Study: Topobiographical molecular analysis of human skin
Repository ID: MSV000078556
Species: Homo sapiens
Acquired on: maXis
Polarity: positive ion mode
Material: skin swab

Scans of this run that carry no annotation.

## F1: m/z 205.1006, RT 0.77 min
115.0537; 8
118.0637; 8
142.0649; 5
143.0720; 5
144.0801; 7
146.0595; 32
159.0909; 8
170.0597; 5
188.0706; 100
189.0735; 13

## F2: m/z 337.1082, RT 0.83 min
182.0792; 8
188.0707; 13
203.0956; 7
205.0941; 8
223.1072; 13
281.2479; 7
330.9516; 8
335.0658; 7
335.2238; 7
337.1053; 100

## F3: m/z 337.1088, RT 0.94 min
146.0595; 6
188.0718; 6
205.0942; 10
223.1088; 5
232.1415; 5
255.9377; 5
292.1172; 5
320.1581; 6
324.9391; 6
337.1047; 100

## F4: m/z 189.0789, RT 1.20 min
115.0531; 30
116.0581; 12
117.0566; 22
118.0632; 37
142.0621; 30
143.0722; 20
144.0812; 39
146.0596; 100
147.0638; 23
170.0570; 12

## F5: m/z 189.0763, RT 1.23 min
113.0381; 12
115.0539; 17
116.0583; 13
117.0556; 15
118.0648; 18
142.0641; 27
143.0720; 23
144.0805; 20
146.0603; 100
170.0590; 13

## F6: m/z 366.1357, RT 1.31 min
147.0623; 21
174.1569; 23
188.0699; 21
243.1010; 34
244.1059; 21
282.0490; 25
297.1099; 21
323.9689; 28
354.2689; 27
366.1377; 100

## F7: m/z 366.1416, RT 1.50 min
127.0339; 14
261.0555; 14
267.0158; 16
303.0890; 11
304.0000; 14
366.1411; 100

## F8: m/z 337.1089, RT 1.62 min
119.0428; 6
176.9702; 8
199.0221; 6
220.0826; 6
238.9212; 6
258.0412; 6
269.8005; 6
329.1025; 6
335.1705; 12
337.1049; 100

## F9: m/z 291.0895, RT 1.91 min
95.0856; 7
123.0445; 63
124.0457; 9
139.0400; 100
140.0403; 11
147.0449; 29
165.0525; 36
167.0393; 7
207.0631; 23
291.0857; 15

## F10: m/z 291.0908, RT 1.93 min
119.0484; 8
123.0430; 59
124.0485; 13
139.0385; 100
140.0426; 8
147.0432; 22
165.0549; 28
181.0520; 9
189.0582; 7
207.0654; 13

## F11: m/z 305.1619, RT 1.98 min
107.0466; 6
122.0366; 13
123.0411; 7
137.0594; 21
138.0664; 6
169.1323; 7
179.0391; 7
182.0905; 8
287.1838; 7
305.1576; 100

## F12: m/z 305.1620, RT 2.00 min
94.0415; 6
95.0410; 7
137.0603; 22
153.0925; 6
175.0131; 7
241.0834; 9
264.0060; 6
268.8054; 6
286.2379; 6
305.1581; 100

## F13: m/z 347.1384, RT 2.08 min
95.0158; 7
110.0355; 9
121.0403; 11
125.0619; 15
139.0418; 11
153.0527; 15
154.0596; 16
168.0842; 7
185.0811; 100
193.0480; 8

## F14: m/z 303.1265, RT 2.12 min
94.0416; 15
113.0600; 12
122.0368; 31
134.0385; 14
136.1088; 10
137.0595; 100
209.0606; 15
217.0143; 10
273.1092; 11
287.0762; 10

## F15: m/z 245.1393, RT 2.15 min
103.0791; 6
127.0404; 6
130.0677; 10
132.1030; 11
163.1081; 6
189.0228; 6
197.1053; 6
197.1290; 14
229.1432; 6
245.1375; 100

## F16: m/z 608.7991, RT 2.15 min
182.0819; 100
232.0960; 62
286.1528; 71
338.1225; 63
393.0049; 65
397.1871; 67
498.1550; 60
527.2527; 79
605.3410; 62
607.2894; 73

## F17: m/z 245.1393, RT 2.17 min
132.1045; 71
133.1010; 52
139.0751; 45
153.0925; 46
190.0191; 39
194.9898; 39
196.0824; 52
197.1283; 100
199.1287; 39
226.1406; 41

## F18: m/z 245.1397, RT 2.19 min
99.0460; 3
132.0994; 6
147.0743; 3
197.1308; 12
199.1427; 3
199.1820; 3
209.1222; 3
211.0718; 3
211.1354; 5
245.1359; 100

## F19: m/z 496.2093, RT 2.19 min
115.0401; 13
153.0548; 25
182.0901; 10
185.0798; 100
209.0827; 21
227.0893; 12
281.1051; 14
299.1133; 24
317.1250; 19
347.1396; 13

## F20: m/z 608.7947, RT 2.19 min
227.1186; 10
286.1404; 10
527.2557; 25
590.7748; 10
599.2791; 10
604.9597; 16
605.2866; 18
605.6256; 22
605.9677; 15
608.7905; 100

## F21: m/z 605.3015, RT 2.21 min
157.1135; 5
185.0849; 7
280.1314; 7
311.1193; 5
365.1349; 5
495.2192; 5
527.2549; 5
551.2413; 5
599.2874; 9
605.2928; 100

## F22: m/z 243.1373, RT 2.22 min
129.0647; 35
132.1015; 27
133.1038; 10
165.0870; 9
167.1087; 6
169.1335; 10
197.1277; 100
198.1313; 18
211.1304; 8
243.1334; 22

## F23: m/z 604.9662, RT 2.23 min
145.0631; 13
155.1138; 13
182.0820; 13
201.1199; 13
245.1298; 12
313.1637; 13
365.1175; 15
512.2459; 13
602.2585; 11
604.9588; 100

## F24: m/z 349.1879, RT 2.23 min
95.0100; 7
111.0422; 10
125.0619; 14
139.0415; 11
153.0515; 17
170.0593; 11
185.0800; 61
186.0842; 15
225.0894; 8
349.1839; 100

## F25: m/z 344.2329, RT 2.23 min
105.0335; 21
125.0589; 18
133.0874; 31
163.0746; 43
170.0559; 18
177.1101; 21
185.0818; 100
214.1189; 32
221.1308; 18
327.2029; 66

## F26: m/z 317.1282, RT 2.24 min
149.0591; 58
182.0573; 22
194.0574; 49
197.0810; 67
209.0795; 100
210.0830; 31
227.0913; 67
251.0930; 31
263.0939; 32
281.1025; 37

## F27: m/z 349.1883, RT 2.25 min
110.0353; 11
125.0605; 11
135.0092; 5
153.0551; 8
185.0816; 48
186.0885; 7
211.0739; 10
229.0681; 5
251.0925; 7
349.1834; 100

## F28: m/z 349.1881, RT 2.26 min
110.0355; 4
153.0540; 7
179.0791; 3
185.0800; 20
186.0822; 5
187.1154; 3
253.0840; 4
259.0610; 3
311.1287; 4
349.1831; 100

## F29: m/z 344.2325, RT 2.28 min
105.0336; 14
133.0851; 50
134.0868; 16
163.0755; 38
177.1110; 15
239.1508; 7
247.1269; 11
283.1795; 7
327.2003; 100
328.2046; 16

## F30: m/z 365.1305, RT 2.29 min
136.0786; 7
149.0216; 8
309.1062; 8
322.8709; 8
330.9553; 10
335.9436; 7
347.3166; 8
363.1635; 34
363.2801; 8
365.1353; 100

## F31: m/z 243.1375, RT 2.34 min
116.1152; 5
132.1018; 48
133.1031; 8
197.1279; 100
198.1338; 11
209.1526; 7
211.1332; 6
222.0787; 5
225.1225; 6
241.1418; 30

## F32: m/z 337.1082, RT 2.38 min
196.0518; 7
208.0843; 8
243.1716; 9
270.9774; 8
282.1289; 7
314.0827; 7
315.0383; 8
324.9356; 8
330.9337; 8
337.1061; 100

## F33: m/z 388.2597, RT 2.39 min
133.0860; 50
149.0951; 21
177.1116; 27
189.1242; 20
207.1378; 67
221.1372; 11
225.1491; 11
327.2016; 11
371.2271; 100
372.2308; 18

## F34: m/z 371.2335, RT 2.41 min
133.0855; 100
134.0959; 9
177.1100; 37
239.1486; 9
241.0826; 16
265.1613; 12
283.1775; 17
326.1781; 9
350.8304; 9
369.1375; 13

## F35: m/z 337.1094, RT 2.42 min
119.0319; 80
120.0784; 100
123.0829; 90
124.0133; 83
127.1502; 70
128.0756; 77
137.1312; 70
251.0313; 83
265.1324; 73
321.7287; 77

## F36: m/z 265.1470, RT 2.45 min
115.0550; 51
123.1161; 36
145.1030; 32
159.0806; 50
163.0752; 39
175.0730; 50
187.1083; 43
189.0926; 31
193.0863; 49
249.1112; 100

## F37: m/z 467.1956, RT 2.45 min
136.0740; 5
169.1091; 6
180.7806; 5
198.0920; 5
238.0033; 6
340.1328; 5
385.1814; 6
424.0462; 7
453.8199; 5
467.1892; 100

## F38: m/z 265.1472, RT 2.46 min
109.0666; 41
157.0687; 48
173.1325; 40
175.0754; 71
187.1169; 45
193.0861; 100
194.0903; 41
207.0960; 48
249.1169; 71
263.0871; 44

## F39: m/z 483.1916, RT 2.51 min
153.9597; 8
158.0745; 7
209.0778; 7
308.6696; 7
315.1206; 10
319.1523; 8
411.9013; 7
464.8944; 7
475.9246; 7
483.1867; 100

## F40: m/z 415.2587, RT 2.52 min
133.0857; 100
134.0907; 19
135.0971; 11
177.1116; 32
215.1360; 14
221.1358; 21
308.1458; 11
327.1938; 17
371.2332; 12
413.2881; 11

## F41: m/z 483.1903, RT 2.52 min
137.0619; 100
138.0618; 69
232.1083; 64
250.0716; 69
277.1156; 80
283.1049; 64
297.1181; 67
315.1245; 72
477.9608; 80
481.2067; 87

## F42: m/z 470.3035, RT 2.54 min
115.0904; 6
131.1197; 9
225.1258; 13
229.1537; 100
230.1565; 15
242.1490; 25
243.1575; 9
284.0892; 6
339.6928; 6
458.7375; 7

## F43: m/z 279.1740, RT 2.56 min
95.0856; 8
103.0528; 15
120.0811; 100
121.0829; 19
132.0984; 8
166.0860; 33
167.0923; 8
233.1587; 8
258.0860; 8
264.1205; 8

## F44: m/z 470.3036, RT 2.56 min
131.1198; 15
136.0810; 11
214.1523; 10
229.1539; 100
230.1591; 20
242.1503; 22
243.0880; 12
268.1539; 10
272.1012; 11
470.3003; 13

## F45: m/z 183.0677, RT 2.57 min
95.0500; 28
107.0858; 10
123.0439; 70
124.0505; 13
140.0471; 39
153.0557; 22
154.0640; 23
155.0694; 100
159.9661; 12
183.0660; 20

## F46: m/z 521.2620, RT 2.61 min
132.1029; 9
204.0689; 7
223.0986; 7
355.8162; 10
400.1400; 8
425.2675; 7
433.4449; 8
443.7290; 9
490.7419; 8
521.2549; 100

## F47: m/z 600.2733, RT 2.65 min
157.0626; 7
187.0735; 8
189.0909; 8
204.0715; 8
231.1043; 16
249.1111; 100
250.1158; 12
251.1299; 19
267.1228; 54
268.1237; 10

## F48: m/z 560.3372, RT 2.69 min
133.0852; 13
181.0520; 15
182.0525; 14
343.1028; 11
349.1911; 16
455.5198; 10
486.9830; 10
507.8176; 11
543.2994; 100
544.3021; 28

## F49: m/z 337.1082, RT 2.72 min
104.0563; 10
145.0606; 9
166.0833; 10
241.1110; 10
251.1352; 9
290.1089; 11
295.1081; 9
312.0703; 9
335.1519; 9
337.1046; 100

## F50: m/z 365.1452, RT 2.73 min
105.0321; 73
116.0594; 70
132.0981; 83
139.1172; 77
156.9938; 97
173.1270; 73
285.0583; 93
353.6886; 73
359.1838; 73
359.2554; 100

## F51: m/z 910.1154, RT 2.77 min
120.0817; 64
298.1348; 96
569.1987; 80
599.2018; 91
619.1984; 64
802.6830; 67
811.7186; 69
849.7357; 100
855.4980; 67
907.0654; 64

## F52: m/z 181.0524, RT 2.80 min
97.0614; 6
108.0197; 5
110.0396; 7
119.0882; 5
153.0531; 12
159.0807; 6
160.0350; 7
171.0632; 5
179.0722; 6
181.0493; 100

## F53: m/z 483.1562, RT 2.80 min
153.0547; 8
181.0497; 100
182.0540; 15
199.0609; 11
231.0640; 14
241.0677; 8
249.0803; 8
283.0808; 9
325.0921; 21
343.1017; 15

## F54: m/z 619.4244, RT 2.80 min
164.1049; 66
181.0497; 100
193.0925; 66
221.0627; 63
225.1579; 66
322.6849; 63
400.7040; 66
502.1163; 71
548.3066; 76
607.4899; 79

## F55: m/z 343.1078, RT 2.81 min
109.0272; 4
110.0333; 4
123.0432; 5
125.0568; 4
127.0352; 3
163.0758; 19
181.0490; 100
182.0525; 6
199.0591; 10
325.0917; 17

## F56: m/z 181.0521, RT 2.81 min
110.0383; 9
125.0605; 19
137.0497; 8
137.0962; 9
138.0369; 9
150.0621; 8
153.0525; 23
153.0727; 8
165.0895; 14
181.0492; 100

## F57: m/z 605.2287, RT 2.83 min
217.1107; 10
249.1072; 8
250.1249; 8
261.1129; 9
289.1378; 12
365.1375; 16
392.1559; 10
545.0482; 8
560.7368; 9
605.2210; 100

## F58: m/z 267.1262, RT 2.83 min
128.0652; 9
141.0691; 6
145.0654; 8
206.0871; 6
209.1218; 5
231.0915; 8
241.0246; 6
249.1113; 100
250.1142; 16
265.1424; 7

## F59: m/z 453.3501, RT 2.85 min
100.1114; 9
112.0793; 2
182.1528; 17
227.1672; 2
435.3325; 5
436.2385; 3
436.3319; 5
440.1548; 3
446.0179; 2
453.3433; 100

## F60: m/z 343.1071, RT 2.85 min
105.0323; 15
108.0233; 7
153.0546; 12
163.0753; 30
181.0496; 100
182.0550; 12
325.0951; 34
326.1010; 9
341.1549; 10
343.1065; 9

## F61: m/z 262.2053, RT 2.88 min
109.0998; 5
127.1106; 5
129.0228; 7
145.0152; 5
154.0741; 14
182.1060; 100
209.1530; 12
217.0505; 10
227.1651; 9
235.0615; 12

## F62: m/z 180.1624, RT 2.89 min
107.0709; 82
108.0744; 9
110.0313; 8
119.0549; 20
126.0415; 19
128.0603; 18
154.0741; 40
163.0304; 20
163.1331; 100
164.1379; 15

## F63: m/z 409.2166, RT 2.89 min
131.0389; 22
149.0477; 9
157.0556; 14
167.0624; 11
247.0853; 100
248.0896; 14
265.0963; 22
266.0962; 10
363.2054; 15
364.2090; 9

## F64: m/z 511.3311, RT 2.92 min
112.0867; 4
140.0522; 4
181.0479; 13
267.1559; 100
268.1600; 17
269.0956; 3
277.1091; 4
343.0999; 6
496.5899; 4
509.2610; 6

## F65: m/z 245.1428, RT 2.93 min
97.1003; 9
125.0943; 39
171.1016; 41
189.1103; 41
190.1167; 8
191.1472; 9
193.0766; 9
227.1276; 47
237.0959; 10
245.1393; 100

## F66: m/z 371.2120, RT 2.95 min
91.0548; 13
107.0860; 21
133.1007; 85
134.1042; 20
137.0951; 41
149.1344; 16
191.1433; 100
192.1498; 15
209.1534; 45
210.1534; 20

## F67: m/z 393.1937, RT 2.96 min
131.0787; 51
167.0085; 49
231.9810; 100
262.0455; 51
280.1187; 56
344.9603; 62
360.7191; 51
368.1657; 64
371.7144; 56
377.1851; 51

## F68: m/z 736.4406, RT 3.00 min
147.0839; 8
303.1786; 8
351.1508; 7
393.1995; 8
440.1882; 9
489.3241; 7
517.1837; 8
719.4044; 37
720.4083; 25
736.4329; 100

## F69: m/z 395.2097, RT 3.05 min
99.0440; 63
155.0741; 56
160.9847; 56
162.0662; 54
208.1015; 56
210.0187; 56
305.1550; 81
347.1478; 54
349.1773; 100
393.1912; 86

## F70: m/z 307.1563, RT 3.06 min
108.0424; 9
129.0219; 7
179.0045; 7
187.1332; 10
235.1714; 7
237.0930; 7
291.1596; 9
296.9451; 7
305.1385; 11
307.1518; 100

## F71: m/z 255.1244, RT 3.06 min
163.1497; 6
171.1030; 6
175.1551; 6
185.1396; 6
214.0718; 6
221.1177; 8
233.0663; 6
235.0586; 6
237.1206; 7
255.1208; 100

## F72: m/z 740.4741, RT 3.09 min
133.0871; 50
237.0287; 33
273.0294; 33
353.2141; 50
485.2917; 54
620.5848; 38
672.9978; 33
681.7841; 37
723.4365; 100
724.4459; 59

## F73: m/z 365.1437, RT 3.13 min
122.0595; 46
132.9932; 50
139.1127; 46
197.1111; 46
243.1016; 46
248.1388; 71
286.0866; 54
287.1132; 54
302.9434; 65
363.2081; 100

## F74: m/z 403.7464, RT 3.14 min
133.0861; 22
232.1305; 18
254.1453; 22
295.6927; 25
384.2362; 18
392.7463; 43
393.2473; 15
395.2260; 100
395.7316; 29
396.2256; 25

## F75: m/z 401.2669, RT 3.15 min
133.0811; 18
232.1278; 17
276.1599; 15
384.2358; 41
384.7297; 15
385.2310; 18
392.7530; 45
393.2459; 28
395.2262; 100
395.7278; 36

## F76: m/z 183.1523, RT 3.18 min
97.9680; 8
137.0962; 7
141.9599; 8
147.0525; 7
154.0815; 6
156.1385; 100
157.1400; 13
160.0778; 6
165.0859; 6
183.1514; 11

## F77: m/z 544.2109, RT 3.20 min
125.0592; 13
153.0528; 9
154.0567; 8
155.0710; 9
181.0493; 100
185.0799; 27
199.0587; 22
337.1049; 33
343.1026; 44
534.2892; 8

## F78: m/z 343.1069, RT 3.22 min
105.0331; 11
155.0667; 12
163.0746; 100
181.0502; 69
199.0601; 15
219.1103; 9
283.0228; 24
283.0746; 11
303.0321; 10
325.0894; 16

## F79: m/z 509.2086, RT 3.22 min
153.0497; 25
154.1175; 10
181.0494; 100
182.0506; 14
199.0610; 24
233.0777; 27
265.0180; 10
279.1745; 18
325.0860; 18
343.1015; 39

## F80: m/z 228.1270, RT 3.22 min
99.0598; 5
105.0333; 34
106.0369; 7
117.0554; 4
125.0916; 5
149.0600; 100
150.0628; 22
151.0660; 8
181.0345; 4
211.0982; 8

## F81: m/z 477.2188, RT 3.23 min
211.0750; 11
219.0807; 8
223.0766; 20
251.1083; 8
261.1261; 8
279.1380; 87
280.1407; 12
297.1482; 100
298.1512; 13
315.1586; 10

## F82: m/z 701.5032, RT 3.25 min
323.1710; 6
361.1648; 7
493.7982; 6
505.2936; 6
531.1208; 6
621.8686; 6
627.3143; 6
683.4822; 9
699.2355; 11
701.4932; 100

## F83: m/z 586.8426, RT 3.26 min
199.0907; 24
201.1002; 21
305.1689; 29
393.2058; 45
461.7316; 21
575.8370; 72
576.3469; 57
578.3217; 100
578.8209; 40
584.3629; 59

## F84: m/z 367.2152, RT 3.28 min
94.0396; 7
95.0874; 8
195.1009; 7
205.0801; 8
251.1237; 18
309.1662; 10
359.9680; 12
365.1351; 100
365.1912; 30
367.2099; 56

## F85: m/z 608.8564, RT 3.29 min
133.0847; 41
151.0420; 64
306.1594; 44
349.1727; 46
365.1313; 48
597.8479; 70
600.3350; 100
600.8340; 96
606.3676; 83
606.8703; 93

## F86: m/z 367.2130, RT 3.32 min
131.0878; 7
183.1044; 7
251.1273; 18
252.1252; 11
267.1811; 7
309.1678; 24
310.1766; 8
349.1937; 10
365.1348; 100
367.2079; 54

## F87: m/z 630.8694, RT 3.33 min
133.0853; 37
327.2021; 26
393.2056; 28
619.8649; 71
620.3724; 44
622.3455; 65
622.8497; 61
623.3523; 47
628.3859; 100
628.8849; 82

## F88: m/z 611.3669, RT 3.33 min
133.0875; 11
267.1518; 9
332.1787; 8
371.2275; 10
453.4256; 8
470.2807; 8
608.3500; 11
608.8431; 12
609.3484; 11
611.3581; 100

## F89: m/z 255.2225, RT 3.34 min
91.0540; 4
103.0770; 4
123.1185; 5
142.0521; 4
210.0677; 4
230.0497; 4
238.1779; 4
246.1241; 4
252.0308; 5
255.2192; 100

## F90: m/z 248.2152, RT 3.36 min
123.1166; 4
173.0498; 2
179.0630; 3
196.2075; 2
198.0527; 2
205.0495; 2
214.0757; 2
229.0439; 2
232.0769; 2
248.2116; 100

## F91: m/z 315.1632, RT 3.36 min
103.0528; 17
105.0342; 24
115.0546; 13
149.0600; 20
211.0747; 33
225.0886; 31
237.0912; 18
279.1383; 100
280.1422; 20
298.1526; 13

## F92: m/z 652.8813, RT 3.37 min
305.1559; 27
337.1001; 63
479.2522; 26
641.8710; 56
644.3542; 45
644.8681; 73
645.3682; 28
650.3312; 35
650.3950; 100
650.8950; 36

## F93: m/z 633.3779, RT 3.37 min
113.0581; 9
119.0448; 10
204.0912; 9
351.1670; 14
365.1344; 20
437.2522; 9
580.3394; 11
611.8696; 9
631.3495; 12
633.3701; 100

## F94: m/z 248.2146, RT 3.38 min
95.0854; 63
105.0340; 100
123.1169; 78
151.1111; 47
171.1185; 45
176.0842; 75
189.0745; 47
205.1236; 49
231.9838; 45
246.2451; 59

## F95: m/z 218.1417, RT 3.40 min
101.0579; 9
111.0457; 18
129.0532; 35
163.0862; 5
183.1002; 18
194.0690; 5
201.1117; 100
202.1164; 8
203.1200; 7
218.1396; 8

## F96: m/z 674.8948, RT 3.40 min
133.0883; 25
305.1618; 22
343.1089; 23
365.1389; 28
481.2623; 30
664.8964; 34
666.3779; 29
666.8746; 50
672.4092; 100
672.9109; 67

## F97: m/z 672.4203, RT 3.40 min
133.0846; 53
305.1555; 64
365.1276; 53
437.2313; 100
438.2380; 49
481.2653; 44
663.8955; 59
664.3851; 67
665.3931; 53
670.3632; 44

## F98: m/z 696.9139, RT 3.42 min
133.0839; 19
305.1635; 28
349.1742; 19
459.2827; 19
685.9092; 20
686.4108; 25
688.3904; 20
688.8925; 20
694.4210; 100
694.9241; 94

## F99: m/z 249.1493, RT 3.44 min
115.9674; 6
117.0553; 9
154.0237; 10
188.0054; 6
190.0004; 97
191.0056; 15
191.9965; 29
219.0710; 6
220.1858; 7
249.1459; 100

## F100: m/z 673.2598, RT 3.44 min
151.0409; 10
153.0520; 10
181.0498; 100
182.0525; 14
199.0618; 19
313.0860; 13
331.1606; 16
343.0987; 30
377.2391; 8
666.8727; 10

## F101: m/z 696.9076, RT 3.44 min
131.0698; 28
373.1702; 23
391.0977; 22
479.2339; 25
685.9224; 34
686.4044; 21
686.9096; 24
688.3809; 30
694.4227; 100
694.9251; 60

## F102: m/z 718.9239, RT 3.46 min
133.0852; 16
181.0475; 20
182.0498; 19
481.2598; 14
707.9188; 19
708.4216; 17
710.4016; 15
716.4327; 64
716.9372; 66
718.9135; 100

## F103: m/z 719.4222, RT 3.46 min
133.0890; 23
393.2078; 19
481.2682; 28
525.2861; 22
707.9268; 29
711.3936; 23
716.4348; 54
716.9330; 77
717.4423; 31
719.4160; 100

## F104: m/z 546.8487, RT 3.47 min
133.0857; 13
337.1036; 20
338.1079; 9
470.1085; 9
503.8066; 10
527.0002; 14
538.3289; 13
538.8215; 10
545.1954; 12
546.8420; 100

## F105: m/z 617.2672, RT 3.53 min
107.0493; 85
197.1976; 45
335.0951; 66
365.1386; 92
457.2569; 45
457.9331; 51
587.8788; 49
614.2485; 53
614.7499; 100
615.3147; 47

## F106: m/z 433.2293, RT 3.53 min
107.0491; 41
121.0648; 13
131.0487; 38
173.0935; 12
187.1121; 21
307.1678; 100
308.1732; 20
349.1755; 22
361.1797; 22
379.1961; 16

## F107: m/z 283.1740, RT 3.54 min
107.0492; 100
108.0498; 12
133.0660; 11
147.0811; 13
175.1078; 6
189.1269; 11
190.1303; 8
223.0934; 11
225.0954; 6
283.1704; 20

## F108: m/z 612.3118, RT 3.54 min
107.0495; 39
115.0378; 20
150.0759; 32
189.1266; 17
283.1703; 100
284.1713; 30
301.1797; 17
307.1691; 74
361.1822; 26
612.3051; 36

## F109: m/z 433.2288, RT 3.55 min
107.0496; 47
131.0474; 25
187.1101; 29
203.0721; 17
213.1279; 18
307.1714; 100
308.1705; 18
349.1768; 19
361.1790; 35
379.1910; 17

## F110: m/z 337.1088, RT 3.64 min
127.0876; 7
128.0689; 7
227.0595; 7
261.1100; 7
274.7149; 7
326.7474; 7
330.1422; 7
335.1447; 7
335.1852; 20
337.1061; 100

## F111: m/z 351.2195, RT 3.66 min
179.1056; 41
180.1155; 41
183.1002; 46
217.1518; 43
267.1878; 45
290.0887; 43
308.1039; 43
317.1684; 48
349.1589; 86
349.1992; 100

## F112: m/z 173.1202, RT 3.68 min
95.0865; 17
107.0885; 11
109.1005; 58
113.0593; 12
119.0871; 15
135.0791; 17
137.0977; 48
147.0309; 12
155.1066; 100
156.1091; 38

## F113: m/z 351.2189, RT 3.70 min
129.0969; 5
159.0157; 6
258.0805; 6
258.1499; 6
270.0782; 5
324.2658; 7
328.0071; 5
349.1639; 7
349.1964; 20
351.2148; 100

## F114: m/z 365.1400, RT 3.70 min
181.0490; 67
183.1352; 57
191.1115; 57
194.0775; 60
209.1554; 60
243.0965; 79
267.1526; 100
302.1619; 67
329.2758; 60
363.1820; 79

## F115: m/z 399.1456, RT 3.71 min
91.0547; 11
155.0164; 21
200.0743; 100
201.0764; 14
202.0716; 5

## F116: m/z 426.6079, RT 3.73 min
200.0735; 82
222.0562; 31
223.0566; 32
224.0514; 76
225.0549; 37
274.0208; 30
317.0609; 49
336.0747; 100
337.0739; 35
424.2798; 40

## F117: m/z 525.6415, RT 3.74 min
155.0164; 44
200.0731; 44
245.0428; 71
253.9919; 40
272.0060; 43
317.0663; 44
336.0750; 100
426.1008; 86
427.0981; 42
471.0734; 72

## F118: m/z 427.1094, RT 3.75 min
155.0151; 46
200.0748; 94
222.0541; 57
223.0580; 56
224.0533; 100
225.0537; 51
328.0564; 55
335.0704; 41
336.0746; 60
337.0706; 48
